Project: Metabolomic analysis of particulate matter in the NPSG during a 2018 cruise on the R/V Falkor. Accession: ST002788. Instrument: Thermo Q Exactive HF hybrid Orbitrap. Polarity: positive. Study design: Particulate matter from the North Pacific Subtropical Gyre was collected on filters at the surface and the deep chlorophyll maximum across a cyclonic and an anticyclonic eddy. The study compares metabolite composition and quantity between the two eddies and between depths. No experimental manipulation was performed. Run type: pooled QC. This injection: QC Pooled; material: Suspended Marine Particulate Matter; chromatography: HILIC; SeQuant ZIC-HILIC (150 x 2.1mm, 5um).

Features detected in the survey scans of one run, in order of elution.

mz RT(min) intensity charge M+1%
69.071 0.04 2.2e5 - -
75.027 0.04 1.2e5 - -
388.128 0.04 4.4e4 - -
71.025 0.07 7.7e4 - -
100.040 0.09 2.1e5 - -
73.040 0.09 7.7e4 - -
97.040 0.11 8.1e4 - -
196.108 0.13 2.2e5 - -
191.093 0.13 2.1e5 - -
232.119 0.13 1.9e5 - -
103.051 0.13 1.9e5 - -
168.077 0.13 1.9e5 - -
164.082 0.13 1.8e5 - -
134.072 0.13 1.7e5 - -
113.083 0.13 1.6e5 - -
139.062 0.13 1.6e5 - -
113.046 0.13 1.5e5 - -
141.066 0.13 1.5e5 - -
135.067 0.13 1.5e5 - -
195.088 0.13 1.4e5 - -
98.061 0.13 1.3e5 - -
114.055 0.13 1.2e5 - -
150.066 0.13 1.1e5 - -
173.082 0.13 1.0e5 - -
72.081 0.14 2.1e5 - -
127.076 0.16 2.1e5 - -
181.122 0.16 1.9e5 - -
125.060 0.16 1.8e5 - -
157.086 0.16 1.4e5 - -
169.050 0.16 1.1e5 - -
215.164 0.16 9.3e4 - -
121.966 0.16 9.0e4 - -
197.154 0.16 7.8e4 - -
284.295 0.16 6.8e4 - -
310.310 0.18 1.1e5 - -
256.264 0.18 7.5e4 - -
151.148 0.18 7.1e4 - -
311.020 0.18 4.9e4 - -
83.050 0.18 4.8e4 - -
183.138 0.18 4.7e4 - -
